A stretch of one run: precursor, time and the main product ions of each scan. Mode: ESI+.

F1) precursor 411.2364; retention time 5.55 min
91.0540 27
101.0966 46
165.0889 43
178.1658 22
187.1545 64
191.1017 47
203.0917 40
217.1313 60
229.1340 28
243.0763 40
252.1603 36
253.1854 42
256.1481 51
263.0838 41
283.0761 46
293.1935 51
295.1666 74
295.2349 37
297.2009 30
307.2082 39
334.2768 23
374.3128 41
375.2727 26
393.2414 28
395.2931 70
409.1245 20
409.2693 77
411.2419 999

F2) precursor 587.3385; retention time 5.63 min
143.1030 452
171.1038 403
177.1238 472
189.1027 477
227.1187 517
228.1105 408
305.2396 338
337.0808 442
337.1085 691
338.1167 343
359.2026 338
361.2593 348
369.2357 303
397.2372 428
397.3112 333
398.2283 428
399.2253 850
400.2410 581
401.2455 492
415.2329 999
416.2310 333
523.3055 333
524.2798 328
551.3479 393
569.3033 557
569.3499 641
570.3311 393
587.3459 333

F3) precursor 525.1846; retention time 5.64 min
105.0760 73
119.0541 74
119.0729 55
149.0933 64
189.0130 71
199.1694 58
233.0749 61
247.0888 65
261.1092 58
266.1511 91
267.0580 80
275.1903 57
291.1819 67
293.2040 70
297.2447 56
299.9296 56
305.0967 154
306.1027 68
315.1522 56
337.0906 184
338.1217 103
341.2051 59
399.2566 56
409.1390 63
459.3218 71
509.3890 72
523.3497 61
525.1860 999

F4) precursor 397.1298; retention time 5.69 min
105.0300 208
128.0607 80
163.0621 82
197.0220 178
207.0851 128
209.0656 107
214.0301 75
218.9591 79
219.1695 82
231.0679 178
235.2496 75
240.1476 83
242.1384 88
245.0801 999
246.0672 88
277.1090 95
279.1240 82
300.1717 75
303.1819 77
314.0603 72
320.1638 120
339.2253 80
366.1006 75
377.2795 74
380.1268 95
395.1040 114
395.2480 305
397.1297 528

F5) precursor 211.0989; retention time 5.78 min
104.9958 54
105.0332 212
106.0311 56
149.0184 116
149.0600 999
150.0335 100
150.0649 40
165.0972 65
166.1614 38
169.0913 56

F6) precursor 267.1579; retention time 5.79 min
93.0676 23
95.0508 67
97.0345 50
98.9820 33
109.0971 67
111.0448 42
113.0927 72
119.0905 89
121.1059 52
126.0826 52
129.0859 68
132.9631 68
135.1230 112
161.0953 69
161.1207 55
167.0990 77
167.9279 35
199.1690 65
205.1985 96
207.1747 49
219.9688 22
223.1967 33
226.9343 28
233.1862 68
250.2219 37
251.2036 120
265.1213 19
267.1586 999

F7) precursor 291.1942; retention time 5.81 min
95.0910 134
127.1105 96
133.0972 65
153.0952 111
163.0973 75
165.0815 84
183.1571 67
187.1153 140
232.0478 29
237.1749 92
239.2300 90
255.2393 56
275.1238 94
275.2143 115
289.1511 328
291.1912 999

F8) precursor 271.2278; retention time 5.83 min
95.0874 316
99.1220 311
103.0715 275
109.0873 331
109.1040 148
110.1052 209
112.1261 204
119.0943 428
137.0765 362
139.1249 209
153.0955 224
161.1227 443
168.1051 270
175.1245 168
182.0965 250
189.1022 209
189.1698 336
191.0856 265
193.1935 214
211.0637 148
217.1882 999
235.1881 255
235.2004 306
236.2081 229
241.0357 316
253.1915 153
259.0502 265
264.0807 413

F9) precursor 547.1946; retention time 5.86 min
233.0792 268
261.1133 146
262.1129 33
337.1048 999
337.1937 36
338.1066 158
339.1108 32

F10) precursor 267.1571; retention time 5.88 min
133.0733 254
155.0874 384
157.1306 630
166.0684 261
167.1006 369
191.1829 361
205.1369 346
205.1984 254
231.2144 500
238.2191 323
239.2091 361
249.1921 154
249.2226 999
251.2022 546
261.1221 300
265.1682 338

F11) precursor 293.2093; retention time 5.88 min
95.0499 723
145.1042 244
151.0933 669
153.0978 340
173.1373 404
175.1383 340
181.1126 383
183.1097 489
207.1400 797
215.0268 372
247.2018 627
249.2264 999
251.0517 191
253.1195 340
259.1985 202
267.0571 383
269.0455 574
273.7205 191
274.1385 361
275.2033 808
276.1914 276
277.2223 712
287.0221 436
291.1816 266
291.2237 202
291.2677 701

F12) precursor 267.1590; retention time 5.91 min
104.0402 84
137.0829 154
147.1021 191
160.1026 247
179.0822 238
181.1308 173
191.0999 201
223.1974 219
239.0025 364
239.2092 243
248.9761 149
249.2225 247
254.1766 187
265.2110 191
267.1584 999

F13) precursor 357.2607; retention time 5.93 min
105.0370 140
105.0703 123
125.1166 69
149.0236 76
160.9863 70
163.0107 149
163.0731 955
173.0945 54
175.0958 83
207.1981 66
241.1412 74
257.0805 74
265.2542 59
285.0351 120
293.2427 60
294.2437 64
301.2476 84
306.0492 57
310.2920 77
320.2786 97
321.2442 53
323.2498 62
324.2706 54
332.1614 56
343.1610 46
355.1923 66
355.2770 368
357.2579 999

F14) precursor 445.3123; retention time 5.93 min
139.0821 125
177.0593 134
179.0646 134
185.0568 157
199.1343 180
201.0785 127
202.9628 145
209.0546 111
209.1589 99
229.1936 95
232.1270 189
233.0672 129
233.0868 242
248.9825 108
261.2347 95
287.1391 120
307.2616 141
310.1721 127
311.1527 155
313.0716 111
314.2097 118
384.3147 120
387.1651 104
411.2962 113
427.1535 127
442.9961 159
443.2881 157
445.3144 999

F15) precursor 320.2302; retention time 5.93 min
108.9623 432
131.0470 954
145.1027 597
165.0571 865
172.1358 567
181.1082 283
191.0345 597
217.1349 567
219.1378 567
257.1291 626
265.0593 567
266.1224 999
301.1942 343
302.2090 552

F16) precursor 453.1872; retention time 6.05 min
109.1029 44
141.0706 40
149.1335 45
177.1142 47
179.0032 72
232.1294 52
251.1196 52
283.0110 68
291.1955 49
293.2168 40
295.0747 40
295.2081 70
317.1631 43
322.2297 45
325.3066 48
331.1457 100
344.2668 50
349.2364 73
406.2963 60
415.3340 47
416.3174 55
423.2720 47
435.2969 68
436.2709 57
436.3815 49
451.1826 44
451.3022 86
453.1833 999

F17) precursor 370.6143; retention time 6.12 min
105.0344 514
163.0749 999
164.0790 61
191.0098 32
253.0146 86
311.0535 49
357.0373 37
368.1404 46

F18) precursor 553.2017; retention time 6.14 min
87.0275 31
89.0552 25
97.1026 23
133.0856 49
149.0100 25
149.0568 35
150.0595 23
158.1621 24
163.0777 105
169.0888 30
170.1483 26
179.1444 24
193.0874 34
194.0926 44
201.1288 22
243.1141 29
277.1971 34
290.1809 46
333.0992 124
334.0869 28
367.2621 26
370.1422 23
372.1596 33
431.1725 50
537.3309 26
537.3864 23
551.3279 26
553.2024 999

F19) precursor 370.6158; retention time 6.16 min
105.0339 552
106.0384 74
163.0774 999
164.0796 89
177.1618 33
250.9925 59
253.0110 43
311.0582 57
353.2695 74

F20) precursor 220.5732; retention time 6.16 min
104.9744 76
105.0328 665
106.0418 47
107.0762 57
163.0727 999
164.0842 113
165.1700 62
178.9975 52
195.0224 74
197.0061 54
200.9955 42
212.9679 94
215.0278 116
216.0110 76

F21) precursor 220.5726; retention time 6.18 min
105.0111 118
105.0358 457
121.0910 59
163.0749 999
163.2072 33
175.1357 170
214.9568 59
215.0197 97

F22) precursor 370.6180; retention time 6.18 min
83.0862 106
105.0346 999
106.0330 91
163.0761 831
164.0787 261
165.0649 50
185.1473 166
191.0213 101
200.9666 71
207.1663 101
223.0038 104
233.1141 69
234.9980 52
250.9937 132
252.9846 71
261.2335 82
262.2340 114
271.0253 91
279.2446 110
311.0464 95
325.2157 108
336.2977 76
341.0097 106
351.2360 132
353.2386 80
368.0760 117
368.1038 71
368.1394 155

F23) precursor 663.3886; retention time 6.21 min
133.0856 34
177.1135 37
291.2333 48
365.1357 999
366.1390 223
367.1420 45
661.3908 163

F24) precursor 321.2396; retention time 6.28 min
111.0824 27
151.0913 47
165.1295 34
178.9985 32
179.1890 40
225.1802 21
245.2109 28
247.2204 14
254.0521 40
259.1685 33
263.1519 24
275.1725 23
275.2797 22
276.1599 21
279.1848 19
281.0898 29
299.1455 31
303.2106 28
304.2328 31
305.1779 36
305.2171 41
312.0697 23
319.2206 264
321.2372 999

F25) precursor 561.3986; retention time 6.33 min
89.0587 35
125.0949 45
163.0779 100
171.1038 109
189.1110 87
193.0860 36
227.1255 271
228.1305 53
245.1313 35
262.1104 30
291.2410 27
307.1194 38
308.1206 35
365.1530 32
371.2429 325
372.2339 94
372.2454 87
373.2285 30
397.2192 225
398.2135 75
415.1783 64
415.2325 302
416.2316 84
541.3351 240
542.2643 27
542.3434 91
559.3466 28
561.3951 999

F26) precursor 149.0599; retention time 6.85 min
105.0274 111
149.0605 999

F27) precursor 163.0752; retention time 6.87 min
105.0358 999

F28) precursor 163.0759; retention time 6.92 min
105.0361 335
163.0737 999

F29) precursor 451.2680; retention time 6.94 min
99.0968 98
109.0995 108
143.0845 100
149.0606 144
165.1665 98
169.1044 117
177.0923 144
179.1772 140
235.1687 98
243.1627 142
285.1730 104
291.2296 115
291.2810 106
303.1908 154
351.6871 127
359.3312 127
369.3041 129
413.3576 113
415.3197 127
416.2849 209
433.3237 371
434.1932 125
434.3356 186
435.3331 117
435.3578 129
449.2185 150
449.2552 359
451.2685 999

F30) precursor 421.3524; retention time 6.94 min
89.0497 192
93.0700 169
99.0444 224
134.9945 281
139.0828 169
149.0988 164
177.1058 175
177.1350 166
180.9733 310
180.9913 448
199.0041 212
237.0447 155
239.1472 999
247.2457 207
248.2491 344
261.1695 204
311.1220 172
315.2954 316
341.3188 299
375.3085 247
377.3018 221
402.3085 195
403.2485 212
403.3120 388
404.3327 235
405.3269 192
419.2725 253
421.3472 789

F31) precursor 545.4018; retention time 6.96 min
177.1327 13
207.1005 17
213.1770 15
217.0690 10
218.9980 13
233.0719 22
234.0790 14
245.1351 19
255.1901 11
259.9264 11
265.0453 12
297.1583 10
301.2155 14
318.1276 11
337.0602 34
337.1021 153
338.1091 22
349.2130 9
375.1861 11
377.2615 11
385.2472 10
483.4589 11
525.3834 12
528.3612 20
543.2874 13
543.3292 27
543.3883 23
545.4012 999

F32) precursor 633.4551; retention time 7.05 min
163.1167 16
177.1141 23
194.0534 20
201.1580 21
233.0826 12
251.1701 12
261.1106 34
262.1126 21
287.1271 13
297.2039 13
318.2308 12
325.1937 27
337.1059 51
355.2486 16
395.1495 13
403.2518 19
405.3661 15
443.3655 12
455.3541 14
523.3590 15
585.3867 13
612.4389 14
617.2573 16
630.2422 171
630.4212 17
631.2398 39
631.4263 41
633.4526 999

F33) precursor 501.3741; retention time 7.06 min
115.0753 32
123.0826 25
137.1288 29
139.1126 25
161.0427 27
165.0767 46
170.1077 24
183.1430 28
203.1484 24
217.1643 22
219.0287 31
233.1818 23
239.8720 30
256.1828 29
257.0362 29
261.0588 39
261.0809 34
261.1114 99
263.1234 25
303.2748 23
313.2471 30
386.2327 25
423.3187 26
459.2507 25
485.3547 28
499.2500 23
499.2976 31
501.3765 999

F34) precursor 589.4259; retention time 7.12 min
185.0470 86
185.1271 56
229.1557 59
230.1840 61
230.9901 56
257.2260 48
277.2100 49
285.2454 51
293.1675 50
295.2171 93
303.2400 55
313.2028 61
319.2251 71
337.1037 228
338.0841 81
348.1631 51
377.3086 69
393.3484 49
394.3576 57
411.3394 91
412.3623 76
414.1857 56
573.4090 70
587.2491 71
587.2947 56
587.3458 120
587.4013 59
589.4258 999

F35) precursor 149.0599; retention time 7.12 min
80.9439 112
122.1020 97
149.0636 999

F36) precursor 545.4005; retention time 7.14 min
81.0284 151
99.0871 137
115.0778 197
117.0937 205
157.0804 126
165.0961 175
181.0538 130
183.1004 130
201.1120 124
201.1435 115
220.1263 107
221.1214 118
232.9926 132
233.0777 228
233.1717 124
273.1544 115
275.2084 117
291.2088 173
301.1106 105
337.1005 999
338.0959 102
343.1702 105
369.1513 154
370.3078 143
374.1782 100
505.3201 120
543.2582 134
543.3119 105

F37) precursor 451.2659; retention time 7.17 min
89.0595 453
153.9066 481
157.1730 490
161.1243 396
193.0849 575
195.0768 433
209.1096 528
239.1502 490
240.1415 471
257.1552 443
297.2344 566
301.1870 622
325.2961 405
343.3134 537
357.3256 433
385.3231 396
385.3599 481
395.1694 443
406.2566 528
416.3149 678
417.3482 895
431.3439 999
431.3855 433
433.3035 594
435.2453 481
435.3625 528
449.1429 405
449.3009 782

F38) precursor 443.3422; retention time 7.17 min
123.1156 116
149.0618 120
153.1669 98
188.1124 105
210.1430 87
220.0986 72
221.1243 72
224.1293 75
229.1371 89
229.1821 120
233.0797 226
256.1875 76
259.0313 183
262.1843 67
275.1721 69
285.2465 69
287.0893 84
309.0585 93
333.0957 69
370.3426 68
389.1653 120
422.3528 82
425.3366 201
427.2278 76
427.3257 109
441.3181 192
441.3487 135
443.3368 999

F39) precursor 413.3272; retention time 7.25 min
102.0561 401
106.0749 469
109.1020 678
117.0435 339
147.1245 549
165.1029 376
171.1021 339
199.1506 592
213.1656 518
215.1453 524
228.1291 327
230.1536 333
241.2137 444
267.2228 370
279.2323 321
281.2342 635
297.2753 327
316.3083 413
373.2792 425
393.3386 574
395.3107 475
395.3349 832
395.3622 758
395.3813 753
396.3550 413
397.3666 389
411.3125 820
411.3659 999

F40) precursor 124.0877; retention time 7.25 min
91.0599 103
124.0851 999

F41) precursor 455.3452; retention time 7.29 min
83.0837 31
125.0908 37
147.1230 30
189.1154 45
191.1699 31
193.1640 36
211.2099 34
215.1797 32
227.1147 41
233.1565 41
239.2347 31
251.1637 47
265.1960 32
271.1587 35
395.3595 72
396.3330 35
403.3416 38
413.3803 237
414.3878 128
419.3283 35
421.3467 112
437.3482 59
438.3513 31
439.3486 181
440.3660 92
453.2972 39
453.3383 51
455.3421 999

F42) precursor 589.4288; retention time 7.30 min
107.0838 48
156.8648 34
170.1141 36
199.1451 40
211.2159 38
231.1202 47
254.8107 51
257.2123 37
276.1898 50
279.2037 39
295.2420 34
313.2544 35
313.2765 36
351.2130 39
359.1671 45
371.2167 48
376.2599 43
411.3660 69
412.3403 63
412.3765 48
427.3508 43
454.3314 47
455.3370 104
532.2296 37
550.4461 36
587.2937 85
587.3322 84
589.4295 999

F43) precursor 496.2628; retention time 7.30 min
91.0424 118
96.0096 144
101.0476 118
133.0509 174
140.0609 159
142.1502 146
149.0993 149
171.1387 112
195.1377 142
227.1254 164
239.1094 176
239.1636 151
261.1179 118
269.1387 149
283.1740 146
383.1158 202
383.1390 142
385.1520 127
429.2100 133
439.2000 342
441.1990 263
479.3885 366
480.3932 228
494.1815 207
494.2629 114
494.3276 248
494.3714 131
496.2586 999

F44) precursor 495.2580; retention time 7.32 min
97.0961 61
151.1055 78
177.1130 87
223.1621 60
243.2172 85
261.0914 73
284.1885 69
296.1913 61
311.0864 56
329.0887 58
365.1717 67
367.0925 67
373.3387 70
379.2645 60
383.1389 70
385.1409 99
405.2332 72
437.3173 59
439.2132 82
441.1949 179
442.1357 65
442.2148 57
475.2682 68
476.3462 58
479.3954 449
493.2637 93
493.3266 215
495.2555 999

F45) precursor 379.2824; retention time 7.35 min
109.8698 267
133.0898 349
140.0723 755
145.1035 581
171.0702 662
197.1312 999
210.1329 500
217.0966 128
238.2048 709
250.0947 442
253.1345 569
261.1972 476
268.1693 767
278.1561 267
281.1639 755
304.1846 383
344.2289 372
355.2041 349
362.2156 430
362.2854 337
363.3152 581
377.2422 651
377.2924 755
377.3266 941

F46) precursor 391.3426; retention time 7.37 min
89.0586 182
133.0865 264
135.1150 101
143.0749 90
161.1055 182
177.1181 357
192.1280 112
195.1286 196
195.1874 87
223.0573 122
227.1469 117
235.1559 133
245.1320 112
247.1547 150
247.1757 98
260.0913 106
267.0653 136
279.2310 82
281.1761 147
285.2667 90
286.2892 161
307.1716 101
371.2460 278
374.2999 84
375.2997 93
389.1603 261
389.2993 109
391.3475 999

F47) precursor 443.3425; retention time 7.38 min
101.0592 194
133.0979 175
158.9916 139
159.0888 163
159.1147 132
175.1105 149
191.1001 139
200.1471 153
229.1781 158
233.0752 199
239.2455 151
250.2152 122
257.2093 199
258.1749 139
259.0320 173
265.0270 153
272.1330 158
315.0964 134
342.8433 134
383.2821 194
385.3470 218
389.3890 137
407.3879 127
423.2770 132
425.3263 208
426.3665 206
441.3240 999
441.3838 122

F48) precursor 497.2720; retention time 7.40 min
99.0818 48
109.1030 42
131.0885 39
183.1710 42
184.0706 42
194.0895 39
200.1078 42
239.0356 46
245.1208 53
245.1430 78
259.2060 46
261.1172 53
277.2164 159
295.2300 103
296.2287 43
311.2368 69
362.1929 46
385.1273 51
439.3470 48
441.2034 165
442.2186 79
463.4116 42
481.3534 79
482.3898 61
495.2060 44
495.2563 165
495.3585 88
497.2713 999

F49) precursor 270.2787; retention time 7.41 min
75.9917 11
88.0734 53
95.0856 42
116.1137 43
120.0226 22
157.0128 20
181.1548 21
187.1982 29
207.0793 16
211.2056 23
225.1575 26
228.2352 19
229.2122 12
233.2184 19
251.2068 16
270.2802 999

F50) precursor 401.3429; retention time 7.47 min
95.0768 193
101.0620 279
121.0800 233
127.0895 190
140.1468 215
151.1131 294
163.0756 251
167.0704 204
173.1379 251
199.1522 251
206.1796 190
217.1574 183
229.1268 218
231.1734 326
239.1665 312
253.1913 372
257.1900 218
271.2016 247
307.2406 204
336.2849 186
355.3322 243
365.3326 444
366.3104 261
368.3132 261
375.3293 186
383.3233 595
384.3391 301
399.3101 999

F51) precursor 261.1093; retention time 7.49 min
120.0831 48
161.1183 38
183.1394 37
203.0409 50
229.1888 45
261.1088 999

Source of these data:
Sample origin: Homo sapiens
MS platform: maXis
Study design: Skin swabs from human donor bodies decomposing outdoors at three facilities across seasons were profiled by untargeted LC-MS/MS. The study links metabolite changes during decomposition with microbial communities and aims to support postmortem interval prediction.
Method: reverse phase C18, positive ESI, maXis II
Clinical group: deceased
Treatment: decomposition of donor body outdoors
Material: skin swab
Extract: 80% methanol
Dataset: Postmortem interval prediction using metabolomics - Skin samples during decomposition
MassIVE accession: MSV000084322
